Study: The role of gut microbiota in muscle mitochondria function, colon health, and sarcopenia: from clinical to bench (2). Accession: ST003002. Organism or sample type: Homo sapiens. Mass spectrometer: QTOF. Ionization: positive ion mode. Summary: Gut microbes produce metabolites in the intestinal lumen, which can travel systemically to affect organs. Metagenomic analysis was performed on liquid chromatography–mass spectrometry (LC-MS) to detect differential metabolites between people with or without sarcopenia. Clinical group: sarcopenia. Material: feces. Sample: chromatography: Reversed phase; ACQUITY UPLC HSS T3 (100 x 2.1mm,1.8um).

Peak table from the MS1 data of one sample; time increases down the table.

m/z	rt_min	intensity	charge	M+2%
185.129	1.43	3.9e2	-	-
144.065	1.43	3.5e2	-	-
181.026	1.43	3.4e2	-	-
78.023	1.43	3.2e2	-	-
87.044	1.43	2.9e2	-	-
204.086	1.44	4.3e2	-	-
159.031	1.44	4.2e2	-	-
366.151	1.44	3.7e2	-	-
127.956	1.44	2.9e2	-	-
170.075	1.45	1.2e3	-	-
160.108	1.45	7.2e2	-	-
375.212	1.45	6.9e2	-	-
226.069	1.45	4.8e2	-	-
203.139	1.45	4.5e2	-	-
330.165	1.45	3.1e2	-	-
186.148	1.46	6.8e2	-	-
111.044	1.46	4.0e2	-	-
259.201	1.46	3.4e2	-	-
140.081	1.46	3.6e2	-	-
208.096	1.46	2.8e2	-	-
84.000	1.46	2.7e2	-	-
150.077	1.47	6.8e2	-	-
173.079	1.47	5.3e2	-	-
110.035	1.47	3.9e2	-	-
102.055	1.47	2.8e2	-	-
290.086	1.48	4.3e2	-	-
268.104	1.49	1.4e3	-	-
331.950	1.49	3.2e2	-	-
258.145	1.50	1.4e3	-	-
166.097	1.50	4.7e2	-	-
230.150	1.51	1.2e3	-	-
135.030	1.51	6.6e2	-	-
153.979	1.51	4.8e2	-	-
100.944	1.51	4.7e2	-	-
70.943	1.51	2.7e2	-	-
78.968	1.52	7.0e2	-	-
141.005	1.52	3.7e2	-	-
158.118	1.52	3.4e2	-	-
229.153	1.52	2.8e2	-	-
53.020	1.53	7.6e2	-	-
181.097	1.53	5.2e2	-	-
69.515	1.53	3.5e2	-	-
283.983	1.54	4.6e2	-	-
78.023	1.54	3.2e2	-	-
302.170	1.54	3.0e2	-	-
205.969	1.55	7.7e2	-	-
287.972	1.55	4.6e2	-	-
191.022	1.55	4.2e2	-	-
174.149	1.55	4.0e2	-	-
98.962	1.56	5.0e2	-	-
321.153	1.56	5.0e2	-	-
246.995	1.56	4.7e2	-	-
257.122	1.56	4.2e2	-	-
194.963	1.56	3.7e2	-	-
214.118	1.56	8.2e2	-	-
285.083	1.56	5.8e2	-	-
148.039	1.56	4.9e2	-	-
231.135	1.56	4.7e2	-	-
158.020	1.56	3.4e2	-	-
153.041	1.57	1.5e3	-	-
345.201	1.57	6.3e2	-	-
307.065	1.57	4.5e2	-	-
261.097	1.57	3.9e2	-	-
245.160	1.58	1.5e3	-	-
141.040	1.58	9.4e2	-	-
167.055	1.58	3.7e2	-	-
81.033	1.58	3.5e2	-	-
166.050	1.59	1.5e3	-	-
70.981	1.59	9.7e2	-	-
154.087	1.59	7.5e2	-	-
171.966	1.59	7.4e2	-	-
183.112	1.59	7.2e2	-	-
277.084	1.59	6.6e2	-	-
71.953	1.59	5.8e2	-	-
267.134	1.59	4.4e2	-	-
127.049	1.59	3.9e2	-	-
102.969	1.60	1.0e3	-	-
322.176	1.60	9.6e2	-	-
181.072	1.60	9.2e2	-	-
101.060	1.60	6.8e2	-	-
261.133	1.60	6.1e2	-	-
96.961	1.60	4.2e2	-	-
161.081	1.60	3.6e2	-	-
328.196	1.61	7.7e2	-	-
243.124	1.61	4.4e2	-	-
223.107	1.61	3.6e2	-	-
342.212	1.61	3.5e2	-	-
279.143	1.61	1.1e3	-	-
157.974	1.61	7.8e2	-	-
257.149	1.61	7.5e2	-	-
265.113	1.61	4.1e2	-	-
138.092	1.61	3.2e2	-	-
382.149	1.61	3.1e2	-	-
180.102	1.62	8.8e2	-	-
300.105	1.62	6.4e2	-	-
125.026	1.62	5.6e2	-	-
136.922	1.62	5.1e2	-	-
135.010	1.62	3.9e2	-	-
127.956	1.62	3.6e2	-	-
323.120	1.62	3.5e2	-	-
